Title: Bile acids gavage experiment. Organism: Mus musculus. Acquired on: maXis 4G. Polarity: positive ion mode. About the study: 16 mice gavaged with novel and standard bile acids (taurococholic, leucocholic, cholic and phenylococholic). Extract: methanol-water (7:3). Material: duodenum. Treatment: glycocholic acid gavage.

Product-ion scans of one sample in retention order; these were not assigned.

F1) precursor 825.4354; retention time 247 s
[486.2515, 1.000]
[596.3492, 0.386]
[487.2513, 0.311]
[397.2081, 0.193]
[823.4293, 0.187]
[638.3464, 0.171]
[736.4553, 0.147]
[623.3607, 0.144]
[599.3522, 0.142]
[562.2846, 0.132]
[480.2596, 0.121]
[398.2053, 0.112]
[204.0857, 0.111]
[545.2992, 0.107]
[229.1543, 0.099]
[227.1736, 0.097]
[640.3539, 0.094]
[597.3494, 0.090]

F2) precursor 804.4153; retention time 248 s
[521.2233, 1.000]
[522.2190, 0.375]
[802.4526, 0.211]
[517.2671, 0.165]
[129.1048, 0.163]
[462.2632, 0.161]
[480.2785, 0.157]
[801.4492, 0.151]
[199.1815, 0.130]
[433.2397, 0.119]
[244.1285, 0.118]
[229.1156, 0.110]
[431.2087, 0.109]
[229.1504, 0.104]
[800.4078, 0.103]
[523.2348, 0.101]
[576.2219, 0.100]
[640.3338, 0.100]

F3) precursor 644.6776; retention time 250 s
[357.2134, 1.000]
[132.1049, 0.477]
[203.1365, 0.374]
[480.2753, 0.318]
[226.1189, 0.291]
[155.0839, 0.244]
[358.2178, 0.185]
[244.1272, 0.179]
[441.2990, 0.147]
[229.1570, 0.135]
[261.1542, 0.134]
[310.2092, 0.132]
[129.1016, 0.128]
[555.2678, 0.120]
[554.2496, 0.118]
[413.1966, 0.117]
[198.1223, 0.115]
[481.2749, 0.108]

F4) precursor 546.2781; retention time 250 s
[203.1219, 1.000]
[155.0858, 0.484]
[127.0896, 0.236]
[129.1062, 0.180]
[462.2553, 0.165]
[268.1645, 0.144]
[535.2049, 0.144]
[300.1290, 0.128]
[158.1021, 0.123]
[536.2291, 0.121]
[231.1156, 0.111]
[534.1946, 0.111]
[183.1512, 0.110]
[330.1266, 0.109]
[240.1714, 0.104]
[467.1818, 0.103]
[480.2800, 0.086]
[102.0581, 0.085]

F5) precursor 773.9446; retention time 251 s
[480.2751, 1.000]
[481.2791, 0.308]
[462.2645, 0.300]
[516.2978, 0.211]
[498.2885, 0.196]
[463.2698, 0.079]
[482.2763, 0.079]
[517.3005, 0.061]
[499.2904, 0.050]
[126.0246, 0.032]
[337.2492, 0.030]
[464.2753, 0.024]
[518.3000, 0.022]
[355.2637, 0.021]
[483.2788, 0.018]
[500.2865, 0.017]
[373.2706, 0.016]
[229.1557, 0.014]

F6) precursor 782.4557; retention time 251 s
[480.2756, 1.000]
[516.2986, 0.403]
[481.2801, 0.300]
[538.2795, 0.275]
[498.2841, 0.177]
[462.2634, 0.174]
[517.2979, 0.103]
[482.2735, 0.099]
[539.2758, 0.060]
[463.2680, 0.056]
[499.2884, 0.056]
[518.3014, 0.048]
[540.2838, 0.038]
[533.3271, 0.035]
[355.2577, 0.019]
[520.2843, 0.019]
[208.0632, 0.018]
[337.2527, 0.018]

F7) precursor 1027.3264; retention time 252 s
[480.2770, 1.000]
[516.2979, 0.499]
[498.2873, 0.158]
[481.2803, 0.143]
[462.2662, 0.081]
[517.3007, 0.068]
[514.2811, 0.034]
[499.2890, 0.025]
[463.2670, 0.018]
[512.2702, 0.014]
[496.2720, 0.012]
[482.2813, 0.011]
[538.2728, 0.010]

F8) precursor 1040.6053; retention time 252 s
[480.2763, 1.000]
[1031.5974, 0.650]
[516.2990, 0.646]
[1032.5994, 0.428]
[481.2809, 0.325]
[498.2890, 0.207]
[1033.5996, 0.173]
[538.2733, 0.164]
[517.3056, 0.163]
[533.3243, 0.111]
[462.2642, 0.110]
[1034.5963, 0.085]
[518.3154, 0.081]
[482.2849, 0.068]
[499.2895, 0.056]
[534.3207, 0.044]
[539.2834, 0.042]
[483.2831, 0.027]

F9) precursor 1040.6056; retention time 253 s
[480.2765, 1.000]
[1031.5881, 0.658]
[1032.5916, 0.479]
[516.2987, 0.454]
[1033.5977, 0.229]
[481.2831, 0.218]
[498.2879, 0.194]
[538.2783, 0.186]
[517.3003, 0.152]
[533.3240, 0.112]
[462.2696, 0.081]
[482.2848, 0.081]
[539.2870, 0.062]
[1034.5997, 0.058]
[534.3240, 0.058]
[518.2996, 0.053]
[499.2918, 0.047]
[463.2745, 0.043]

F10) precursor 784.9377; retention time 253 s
[480.2754, 1.000]
[481.2779, 0.301]
[538.2766, 0.238]
[498.2864, 0.190]
[462.2639, 0.185]
[516.2986, 0.181]
[499.2905, 0.076]
[539.2828, 0.070]
[482.2731, 0.066]
[463.2701, 0.065]
[517.3003, 0.063]
[533.3173, 0.044]
[126.0239, 0.038]
[540.2829, 0.031]
[518.3074, 0.025]
[337.2491, 0.022]
[500.2834, 0.019]
[534.3256, 0.018]

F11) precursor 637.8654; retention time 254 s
[227.1754, 1.000]
[199.1811, 0.551]
[326.2420, 0.493]
[314.1697, 0.369]
[228.1797, 0.218]
[199.1449, 0.175]
[413.2381, 0.172]
[229.1549, 0.158]
[425.3071, 0.103]
[327.2474, 0.092]
[200.1828, 0.088]
[213.1629, 0.080]
[296.1591, 0.080]
[489.3034, 0.075]
[397.3184, 0.075]
[123.0599, 0.075]
[171.1518, 0.073]
[475.2822, 0.070]

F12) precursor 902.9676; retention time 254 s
[357.2109, 1.000]
[358.2159, 0.293]
[480.2747, 0.136]
[203.1011, 0.090]
[226.1153, 0.076]
[462.2654, 0.051]
[116.0709, 0.050]
[359.2128, 0.046]
[481.2675, 0.044]
[498.2806, 0.042]
[481.3063, 0.040]
[470.2946, 0.038]
[646.3757, 0.038]
[797.3920, 0.034]
[369.2481, 0.033]
[471.7360, 0.032]
[286.1405, 0.031]
[471.2921, 0.031]

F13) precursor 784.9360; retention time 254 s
[480.2751, 1.000]
[481.2788, 0.360]
[498.2871, 0.309]
[538.2802, 0.241]
[516.2983, 0.240]
[462.2657, 0.227]
[482.2758, 0.104]
[539.2814, 0.089]
[499.2922, 0.078]
[517.3027, 0.071]
[463.2686, 0.062]
[533.3271, 0.056]
[126.0255, 0.026]
[337.2489, 0.024]
[483.2808, 0.022]
[500.2905, 0.022]
[540.2960, 0.021]
[534.3295, 0.020]

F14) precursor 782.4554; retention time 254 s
[480.2755, 1.000]
[498.2848, 0.316]
[481.2803, 0.308]
[538.2794, 0.229]
[516.2966, 0.226]
[462.2654, 0.175]
[499.2869, 0.081]
[482.2745, 0.072]
[517.3009, 0.060]
[533.3239, 0.057]
[463.2698, 0.055]
[534.3283, 0.036]
[126.0256, 0.034]
[539.2759, 0.030]
[480.2055, 0.025]
[500.2778, 0.022]
[518.3021, 0.020]
[540.2759, 0.018]

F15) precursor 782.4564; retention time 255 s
[480.2767, 1.000]
[481.2795, 0.321]
[498.2864, 0.254]
[516.2975, 0.204]
[462.2660, 0.165]
[538.2796, 0.160]
[482.2773, 0.092]
[499.2913, 0.081]
[533.3217, 0.080]
[463.2683, 0.066]
[517.3002, 0.051]
[539.2841, 0.036]
[500.2875, 0.028]
[514.2839, 0.025]
[518.2999, 0.022]
[540.2745, 0.018]
[496.2688, 0.018]
[534.3194, 0.017]

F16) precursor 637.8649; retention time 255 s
[314.1701, 1.000]
[229.1551, 0.649]
[413.2384, 0.388]
[296.1609, 0.313]
[227.1747, 0.306]
[199.1807, 0.193]
[286.1780, 0.177]
[326.2465, 0.152]
[123.0582, 0.096]
[425.3109, 0.088]
[199.1464, 0.071]
[201.1287, 0.059]
[263.1431, 0.056]
[362.1361, 0.050]
[480.2705, 0.049]
[328.2188, 0.044]
[230.1594, 0.043]
[268.1678, 0.043]

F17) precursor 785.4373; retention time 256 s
[480.2765, 1.000]
[481.2797, 0.347]
[516.2986, 0.277]
[498.2851, 0.271]
[538.2802, 0.268]
[462.2665, 0.223]
[482.2777, 0.109]
[499.2918, 0.099]
[533.3217, 0.081]
[539.2845, 0.075]
[517.3049, 0.066]
[463.2704, 0.060]
[534.3240, 0.037]
[518.3019, 0.032]
[536.2646, 0.032]
[500.2924, 0.030]
[514.2771, 0.027]
[355.2606, 0.025]

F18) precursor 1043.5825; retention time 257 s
[480.2732, 1.000]
[1031.5890, 0.893]
[1032.5913, 0.526]
[516.2965, 0.409]
[481.2785, 0.371]
[498.2870, 0.291]
[538.2762, 0.279]
[1033.5935, 0.178]
[517.2991, 0.147]
[1034.5814, 0.144]
[462.2679, 0.141]
[499.2956, 0.130]
[514.2786, 0.113]
[533.3209, 0.091]
[1029.5676, 0.086]
[482.2762, 0.081]
[539.2887, 0.073]
[515.2811, 0.066]

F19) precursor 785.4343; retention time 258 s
[480.2763, 1.000]
[481.2782, 0.421]
[538.2789, 0.292]
[498.2847, 0.281]
[516.2980, 0.223]
[462.2637, 0.220]
[499.2934, 0.105]
[539.2808, 0.098]
[482.2815, 0.091]
[463.2641, 0.073]
[533.3222, 0.072]
[517.2988, 0.071]
[483.2750, 0.052]
[534.3257, 0.045]
[540.2867, 0.041]
[337.2457, 0.038]
[514.2792, 0.037]
[126.0260, 0.037]

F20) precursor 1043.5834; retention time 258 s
[1031.5905, 1.000]
[480.2756, 0.969]
[1032.5906, 0.560]
[516.2989, 0.488]
[481.2782, 0.392]
[498.2905, 0.368]
[538.2785, 0.328]
[1033.5896, 0.291]
[517.3036, 0.202]
[482.2791, 0.158]
[462.2687, 0.154]
[499.2873, 0.146]
[539.2837, 0.141]
[514.2814, 0.131]
[533.3236, 0.099]
[1034.5950, 0.081]
[496.2619, 0.080]
[532.2851, 0.066]

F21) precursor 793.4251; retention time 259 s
[480.2753, 1.000]
[538.2793, 0.406]
[498.2882, 0.313]
[481.2805, 0.259]
[462.2652, 0.251]
[516.2998, 0.170]
[482.2794, 0.118]
[499.2905, 0.117]
[463.2655, 0.110]
[533.3311, 0.079]
[126.0256, 0.074]
[539.2830, 0.070]
[536.2585, 0.062]
[520.2822, 0.058]
[514.2836, 0.055]
[187.1475, 0.052]
[791.4394, 0.049]
[263.1421, 0.046]

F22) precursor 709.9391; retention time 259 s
[214.1189, 1.000]
[327.2002, 0.521]
[244.1644, 0.243]
[328.2050, 0.149]
[357.2502, 0.121]
[215.1366, 0.101]
[299.2040, 0.098]
[546.8482, 0.090]
[245.1664, 0.084]
[187.1058, 0.082]
[186.1286, 0.076]
[212.1046, 0.075]
[462.2671, 0.074]
[300.2072, 0.070]
[603.3912, 0.056]
[216.1214, 0.054]
[147.1148, 0.049]
[470.3290, 0.047]

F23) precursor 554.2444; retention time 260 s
[554.2429, 1.000]
[536.2338, 0.310]
[518.2235, 0.237]
[120.0849, 0.214]
[538.2617, 0.140]
[537.2390, 0.124]
[337.2516, 0.123]
[185.1714, 0.119]
[126.0243, 0.114]
[229.1525, 0.101]
[309.2501, 0.098]
[213.1566, 0.091]
[319.2478, 0.084]
[213.0875, 0.081]
[183.1487, 0.081]
[249.1294, 0.080]
[411.2450, 0.074]
[230.0825, 0.073]

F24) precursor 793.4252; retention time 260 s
[480.2761, 1.000]
[538.2857, 0.353]
[462.2635, 0.328]
[481.2740, 0.294]
[498.2877, 0.224]
[516.3010, 0.176]
[539.2820, 0.161]
[514.2916, 0.114]
[496.2751, 0.112]
[126.0258, 0.097]
[463.2677, 0.077]
[499.2998, 0.072]
[500.2948, 0.070]
[478.2759, 0.066]
[533.3337, 0.063]
[279.1244, 0.053]
[245.0714, 0.051]
[157.1010, 0.050]

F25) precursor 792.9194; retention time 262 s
[480.2778, 1.000]
[538.2797, 0.390]
[462.2672, 0.380]
[481.2801, 0.278]
[498.2879, 0.224]
[496.2733, 0.192]
[463.2665, 0.166]
[516.2924, 0.135]
[215.1429, 0.104]
[482.2813, 0.097]
[539.2835, 0.094]
[229.1607, 0.075]
[499.2965, 0.075]
[337.2495, 0.073]
[533.3184, 0.073]
[126.0261, 0.072]
[537.2701, 0.065]
[260.1070, 0.064]

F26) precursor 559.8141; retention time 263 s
[248.1234, 1.000]
[227.1759, 0.935]
[147.0790, 0.693]
[199.1811, 0.608]
[531.2535, 0.517]
[326.2478, 0.411]
[284.1381, 0.387]
[130.0515, 0.258]
[513.2443, 0.215]
[385.1881, 0.192]
[231.1004, 0.174]
[312.2339, 0.168]
[249.1266, 0.151]
[425.3134, 0.150]
[532.2535, 0.141]
[362.2082, 0.140]
[230.1131, 0.131]
[256.1397, 0.128]

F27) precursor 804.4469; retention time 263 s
[316.1496, 1.000]
[429.2318, 0.830]
[480.2766, 0.520]
[542.3169, 0.467]
[462.2678, 0.420]
[263.1370, 0.387]
[126.0250, 0.298]
[430.2421, 0.226]
[481.2859, 0.202]
[229.1209, 0.196]
[229.1543, 0.175]
[337.2496, 0.175]
[538.2754, 0.167]
[187.1092, 0.162]
[514.3184, 0.142]
[215.1400, 0.141]
[143.1222, 0.140]
[86.1007, 0.140]

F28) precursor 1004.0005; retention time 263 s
[480.2755, 1.000]
[462.2635, 0.472]
[481.2789, 0.240]
[498.2869, 0.229]
[463.2675, 0.172]
[1004.0094, 0.160]
[538.2812, 0.133]
[536.2646, 0.117]
[496.2706, 0.116]
[514.2827, 0.111]
[126.0261, 0.108]
[516.3027, 0.099]
[520.2679, 0.099]
[517.2993, 0.092]
[499.2876, 0.089]
[497.2682, 0.086]
[355.2469, 0.081]
[493.2745, 0.081]

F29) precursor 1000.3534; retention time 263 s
[480.2759, 1.000]
[462.2671, 0.538]
[481.2787, 0.354]
[260.1071, 0.284]
[337.2520, 0.255]
[126.0238, 0.220]
[463.2683, 0.204]
[493.2753, 0.176]
[496.2723, 0.176]
[538.2748, 0.149]
[187.1447, 0.139]
[214.1196, 0.117]
[201.1196, 0.093]
[483.2439, 0.093]
[973.4499, 0.093]
[483.2821, 0.091]
[300.1341, 0.091]
[520.2719, 0.086]

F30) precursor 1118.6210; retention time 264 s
[531.2554, 1.000]
[1118.6254, 0.469]
[532.2585, 0.338]
[480.2744, 0.176]
[588.3757, 0.146]
[694.3216, 0.130]
[462.2741, 0.060]
[793.3835, 0.059]
[589.3734, 0.056]
[496.2681, 0.054]
[538.2747, 0.050]
[533.2670, 0.047]
[489.3022, 0.045]
[695.3301, 0.045]
[481.2899, 0.041]
[871.5245, 0.040]
[425.3129, 0.040]
[337.2511, 0.038]
